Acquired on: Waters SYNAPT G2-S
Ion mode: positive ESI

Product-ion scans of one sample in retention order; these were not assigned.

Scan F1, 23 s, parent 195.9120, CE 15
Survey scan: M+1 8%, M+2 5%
40-100% at m/z 192.8645	186.8417	178.9181	165.0753	156.9625	132.9030	132.8234	121.9756.
10-40% at m/z 189.0527	113.9640.

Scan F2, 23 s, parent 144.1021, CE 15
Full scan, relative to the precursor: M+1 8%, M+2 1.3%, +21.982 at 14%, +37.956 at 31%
40-100% at m/z 144.1001	138.8823.

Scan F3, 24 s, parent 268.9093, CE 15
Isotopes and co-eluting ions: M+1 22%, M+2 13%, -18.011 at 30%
40-100% at m/z 217.9149	212.8715	210.8795	204.2522	201.1648	198.9310	192.1060	181.8623	176.9474	133.9100	132.9044	120.9533	105.9906.
10-40% at m/z 260.1526	183.9015	167.9143	166.9374	149.9070	148.1134	143.0792	142.9150	112.9679.

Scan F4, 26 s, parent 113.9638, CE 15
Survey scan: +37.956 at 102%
40-100% at m/z 101.2683.

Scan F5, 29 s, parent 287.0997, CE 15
40-100% at m/z 227.8842	209.8721.
10-40% at m/z 271.0770	251.9051	250.9004	246.8546	240.0224	232.8998	230.8766	218.2068	211.8737	211.8641	210.8700	210.2072	198.9298	176.1255	175.9865	149.9065	132.9053	111.8943.
0-10% at m/z 212.8709	156.8860.

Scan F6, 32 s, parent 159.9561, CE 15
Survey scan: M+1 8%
40-100% at m/z 121.9717	121.0752	119.9158	117.0960	117.0681.

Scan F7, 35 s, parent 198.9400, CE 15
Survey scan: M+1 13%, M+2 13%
40-100% at m/z 142.9514	140.9169	108.9611.
10-40% at m/z 183.9668	156.8617	155.9702	154.9384	144.9877	144.9299	139.9766	138.9751	135.9871	130.0670	127.9760	127.9711	120.9457	118.9876	110.9660	110.9609	110.9572	109.9647	100.9735.

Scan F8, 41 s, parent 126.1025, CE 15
40-100% at m/z 110.2718.

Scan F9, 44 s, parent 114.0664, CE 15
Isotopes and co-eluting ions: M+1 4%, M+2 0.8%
40-100% at m/z 114.0668.
10-40% at m/z 106.9887.

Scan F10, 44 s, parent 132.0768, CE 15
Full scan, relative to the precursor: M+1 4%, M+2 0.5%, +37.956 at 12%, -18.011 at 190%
40-100% at m/z 132.0758.

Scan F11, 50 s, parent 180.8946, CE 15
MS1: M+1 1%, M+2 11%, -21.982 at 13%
40-100% at m/z 155.0568	148.0400	148.0360	136.0757	124.0502.
10-40% at m/z 167.0447	166.0523	166.0472	165.0404	150.0303	147.0443	138.0663	138.0568	126.0300	125.0554	124.0466	124.0379	123.0552	123.0446	122.0603	119.0502	107.0603.

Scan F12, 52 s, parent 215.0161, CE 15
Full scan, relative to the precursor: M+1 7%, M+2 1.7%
40-100% at m/z 207.1322	204.8612	204.0452	177.1822	174.0905	171.7948	170.1194	167.9952	164.8836	164.8370	158.0806	146.0970	145.1068	141.8914	136.0763	115.0503	114.0561	112.0761	107.0584.
10-40% at m/z 129.8918	118.9211	113.0770.
